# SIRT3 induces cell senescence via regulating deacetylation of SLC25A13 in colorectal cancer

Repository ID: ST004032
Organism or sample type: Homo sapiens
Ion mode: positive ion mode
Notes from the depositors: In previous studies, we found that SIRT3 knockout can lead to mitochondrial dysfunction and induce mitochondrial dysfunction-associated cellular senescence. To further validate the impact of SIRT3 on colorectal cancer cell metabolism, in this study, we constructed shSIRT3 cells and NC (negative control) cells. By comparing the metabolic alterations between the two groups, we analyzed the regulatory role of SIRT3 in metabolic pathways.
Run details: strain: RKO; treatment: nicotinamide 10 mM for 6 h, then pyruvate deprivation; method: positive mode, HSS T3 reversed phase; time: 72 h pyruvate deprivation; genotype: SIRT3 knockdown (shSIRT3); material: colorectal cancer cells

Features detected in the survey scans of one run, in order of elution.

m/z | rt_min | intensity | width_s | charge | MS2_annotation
84.0811 | 0.07 | 5.9e7 | 4 | - |
89.0599 | 0.17 | 2.3e7 | 13 | - |
99.0805 | 0.22 | 1.2e7 | 9 | - |
75.0444 | 0.23 | 1.4e7 | 4 | - |
130.0494 | 0.26 | 7.4e6 | 12 | - |
89.0599 | 0.27 | 2.4e7 | 5 | - |
75.0444 | 0.31 | 1.3e7 | 8 | - |
84.0810 | 0.32 | 5.6e7 | 37 | - |
99.0805 | 0.33 | 1.3e7 | 6 | - |
101.0961 | 0.35 | 6.3e6 | 5 | - |
101.0961 | 0.41 | 6.2e6 | 12 | - |
75.0444 | 0.43 | 1.3e7 | 6 | - |
99.0805 | 0.47 | 1.2e7 | 12 | - |
89.0599 | 0.49 | 2.4e7 | 9 | - |
115.1115 | 0.49 | 1.3e7 | 48 | - |
130.0494 | 0.50 | 7.6e6 | 12 | - |
127.0385 | 0.61 | 7.8e6 | 21 | - | C6H7O3+
89.0598 | 0.71 | 1.8e7 | 5 | - |
75.0444 | 0.73 | 1.3e7 | 26 | - |
99.0805 | 0.74 | 1.2e7 | 33 | - |
127.0386 | 0.83 | 9.3e6 | 29 | - | C6H7O3+
130.0494 | 0.85 | 8.4e6 | 31 | - |
84.0810 | 0.88 | 4.1e7 | 5 | - |
86.9929 | 1.01 | 1.3e7 | 4 | - |
105.0032 | 1.04 | 6.9e7 | 4 | 1 |
128.0188 | 1.07 | 6.7e7 | 4 | 1 |
86.9929 | 1.07 | 3.4e7 | 4 | 1 |
110.0085 | 1.07 | 1.9e7 | 5 | 1 |
123.0135 | 1.07 | 1.0e7 | 4 | 1 |
106.0040 | 1.07 | 9.5e6 | 5 | 1 |
132.9977 | 1.07 | 8.9e6 | 5 | 1 |
146.0292 | 1.07 | 8.3e6 | 5 | 1 |
151.0345 | 1.07 | 8.0e6 | 5 | 1 |
129.0196 | 1.07 | 8.0e6 | 5 | 1 |
145.0339 | 1.07 | 7.4e6 | 5 | 1 |
129.1382 | 1.07 | 7.0e6 | 7 | - |
147.1121 | 1.10 | 9.4e6 | 8 | - |
146.1645 | 1.13 | 5.7e7 | 14 | 1 | spermidine, C7H19N3 [M+H]+
272.9428 | 1.13 | 9.3e6 | 5 | 1 |
129.1381 | 1.13 | 8.4e6 | 9 | 1 | C7H17N2+
